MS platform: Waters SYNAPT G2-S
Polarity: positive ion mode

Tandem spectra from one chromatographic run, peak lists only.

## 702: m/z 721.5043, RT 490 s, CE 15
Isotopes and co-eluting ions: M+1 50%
721.4987 65
706.4449 25
705.5355 23
696.0084 30
683.8333 30
640.2717 100
623.0297 24
490.2298 35
481.7945 31
412.2342 34
270.2523 26
176.8742 23
130.0865 28
105.0517 26

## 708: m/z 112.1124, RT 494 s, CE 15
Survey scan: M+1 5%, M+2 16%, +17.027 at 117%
112.1102 100

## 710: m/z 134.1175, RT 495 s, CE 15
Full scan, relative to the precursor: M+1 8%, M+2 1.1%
134.1206 100
126.9428 13
120.0688 25
117.9250 24
117.1533 14
109.8775 20
100.0922 26

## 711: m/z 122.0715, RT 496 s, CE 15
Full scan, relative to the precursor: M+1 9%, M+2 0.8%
110.6611 100

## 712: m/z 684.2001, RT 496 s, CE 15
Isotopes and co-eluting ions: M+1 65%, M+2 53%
430.0863 18
429.0905 28
429.0804 20
400.9856 20
359.0262 20
355.0678 55
342.0171 24
341.0182 100
324.9851 31
281.0481 21
267.0005 22
221.0834 50
207.0330 38
147.0657 21

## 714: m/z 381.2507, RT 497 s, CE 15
356.2075 15
302.8390 18
256.9648 22
255.2539 22
241.9735 18
240.2297 14
214.9563 24
213.9761 19
192.1343 14
176.8742 21
166.1223 14
150.0556 13
144.9291 18
128.9750 100

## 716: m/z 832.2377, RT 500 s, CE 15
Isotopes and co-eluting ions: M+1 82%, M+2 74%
832.2375 11
429.0860 11
415.0378 23
357.0652 22
356.0699 40
355.0681 100
341.0157 25
326.9659 13
283.0455 13
281.0508 74
266.9989 24
221.0850 66
207.0326 18
147.0655 17

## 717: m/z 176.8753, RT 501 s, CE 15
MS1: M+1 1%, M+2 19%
165.1053 74
163.0951 79
162.0944 59
160.0724 85
151.1258 87
150.0986 100
137.0578 49
136.0211 51
134.9774 62
132.0701 51
112.0826 51
105.0720 64
103.9557 97
103.0285 38

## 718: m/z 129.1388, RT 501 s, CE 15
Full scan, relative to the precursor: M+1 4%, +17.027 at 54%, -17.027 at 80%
124.7485 100

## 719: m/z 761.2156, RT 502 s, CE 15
761.2153 25
417.0356 23
416.0417 17
357.0746 15
343.0120 61
342.0190 19
341.0176 28
283.0451 45
282.0505 45
281.0517 100
222.0845 16
221.0849 33
207.0291 17
147.0653 16

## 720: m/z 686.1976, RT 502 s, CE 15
686.2017 73
629.1804 50
431.0844 63
430.0832 62
429.0860 51
355.0664 36
350.8069 52
343.0143 100
342.0135 75
341.0195 77
281.0490 38
222.0862 48
221.0837 43
207.0332 76

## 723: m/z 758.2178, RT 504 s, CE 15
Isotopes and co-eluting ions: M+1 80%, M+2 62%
503.1035 12
429.0898 18
415.0361 14
355.0691 17
343.0142 13
341.0175 36
341.0106 11
326.9635 23
282.0548 13
281.0508 100
266.9997 12
221.0838 26
207.0326 32
147.0661 19

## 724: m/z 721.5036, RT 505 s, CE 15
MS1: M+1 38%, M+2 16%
721.4941 100
716.7863 62
707.3172 36
704.4041 36
702.3054 42
681.4575 35
673.2554 46
601.2894 45
590.3531 41
564.3502 34
483.1729 53
356.8559 38
217.9167 63
176.8740 88

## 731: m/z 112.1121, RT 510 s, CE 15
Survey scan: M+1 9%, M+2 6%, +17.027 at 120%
112.1142 100

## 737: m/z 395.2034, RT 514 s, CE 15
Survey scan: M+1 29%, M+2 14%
395.2041 100
335.2109 56
307.1609 30
302.2054 29
296.2935 43
261.1386 36
214.1114 31
208.0393 29
198.2224 28
193.1360 38
169.1052 33
154.0885 37
142.9846 31
121.0603 33

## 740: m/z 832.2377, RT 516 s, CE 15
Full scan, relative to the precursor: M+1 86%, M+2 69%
832.2429 13
415.0342 12
357.0674 21
356.0692 40
355.0697 100
341.0174 33
282.0503 23
281.0503 81
267.9991 14
266.9992 29
222.0858 20
221.0839 69
207.0312 21
147.0665 26

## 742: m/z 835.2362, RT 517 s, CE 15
835.2430 48
400.9861 25
358.0685 55
357.0679 81
356.0706 82
355.0675 100
343.0160 33
326.9634 21
283.0500 64
282.0493 41
281.0494 78
222.0805 23
221.0858 86
207.0317 28

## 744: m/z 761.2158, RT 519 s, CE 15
429.0841 33
417.0349 25
357.0663 26
343.0151 56
342.0170 34
284.0489 33
283.0536 33
283.0473 86
282.0545 31
282.0482 25
281.0509 100
221.0854 53
207.0313 29
147.0662 34

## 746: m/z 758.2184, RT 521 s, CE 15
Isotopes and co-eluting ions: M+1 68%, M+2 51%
758.2204 16
429.0871 13
355.0688 16
343.0166 12
342.0168 20
341.0177 49
326.9654 15
283.0467 12
282.0522 25
281.0511 100
266.9995 13
221.0833 26
207.0323 17
147.0660 19

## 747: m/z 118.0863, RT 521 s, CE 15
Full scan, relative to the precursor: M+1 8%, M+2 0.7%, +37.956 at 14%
118.0872 100
104.4732 24

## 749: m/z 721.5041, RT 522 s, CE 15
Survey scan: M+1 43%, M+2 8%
721.5020 100
707.0198 37
705.4922 34
700.4045 60
684.3190 29
647.1385 80
544.9386 31
521.2656 42
433.2321 32
428.1497 29
332.8264 40
177.1163 39
160.9155 36
107.0474 37

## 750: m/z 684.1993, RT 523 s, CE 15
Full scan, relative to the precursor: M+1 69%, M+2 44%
430.0855 27
429.0931 49
429.0803 30
355.0700 51
343.0139 29
342.0169 45
341.0164 100
281.0514 27
266.9987 43
222.0850 25
221.0880 21
221.0818 38
207.0317 61
147.0659 23

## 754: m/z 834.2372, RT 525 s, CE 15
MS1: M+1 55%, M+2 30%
834.2318 22
357.0674 59
356.0699 90
355.0689 100
341.0174 46
283.0486 34
282.0510 47
281.0508 78
268.9974 32
267.9970 25
267.0000 31
221.0848 52
207.0321 21
147.0660 34

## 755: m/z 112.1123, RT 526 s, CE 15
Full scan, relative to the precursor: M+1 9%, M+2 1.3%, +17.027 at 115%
112.1111 100
111.0904 38

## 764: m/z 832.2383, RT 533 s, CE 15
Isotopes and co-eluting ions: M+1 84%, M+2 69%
832.2370 20
415.0349 13
357.0678 19
356.0716 28
356.0643 13
355.0694 100
341.0182 28
283.0486 17
282.0508 26
281.0508 72
266.9995 34
221.0837 51
207.0321 21
147.0661 18

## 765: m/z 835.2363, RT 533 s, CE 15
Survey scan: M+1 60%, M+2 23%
835.2363 22
357.0671 100
356.0716 54
356.0647 28
355.0689 72
342.0193 17
341.0160 23
284.0494 18
283.0531 26
283.0439 16
282.0523 34
281.0504 62
267.0002 20
221.0849 40

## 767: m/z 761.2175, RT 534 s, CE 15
761.2134 35
431.0863 32
417.0353 27
356.0692 26
343.0169 44
283.0471 97
282.0527 75
281.0507 100
223.0799 21
221.0839 30
207.0325 42
149.0636 23
149.0450 20
147.0665 29

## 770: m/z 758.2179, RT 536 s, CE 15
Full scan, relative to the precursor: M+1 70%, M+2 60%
503.1047 18
429.0864 12
415.0350 18
355.0697 15
342.0191 17
341.0163 58
326.9658 18
283.0492 18
282.0525 23
281.0501 100
266.9993 13
221.0848 33
207.0320 22
147.0655 25

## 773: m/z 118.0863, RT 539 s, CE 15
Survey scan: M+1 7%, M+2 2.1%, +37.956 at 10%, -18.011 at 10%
118.0895 100
118.0828 66
102.0908 54

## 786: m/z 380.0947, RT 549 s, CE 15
353.2124 66
353.2036 100
347.1840 40
334.2045 34
324.3324 38
271.1852 39
268.1659 100
240.2318 63
240.0166 42
212.1071 35
202.1391 34
193.1049 34
151.1204 60
140.0811 34
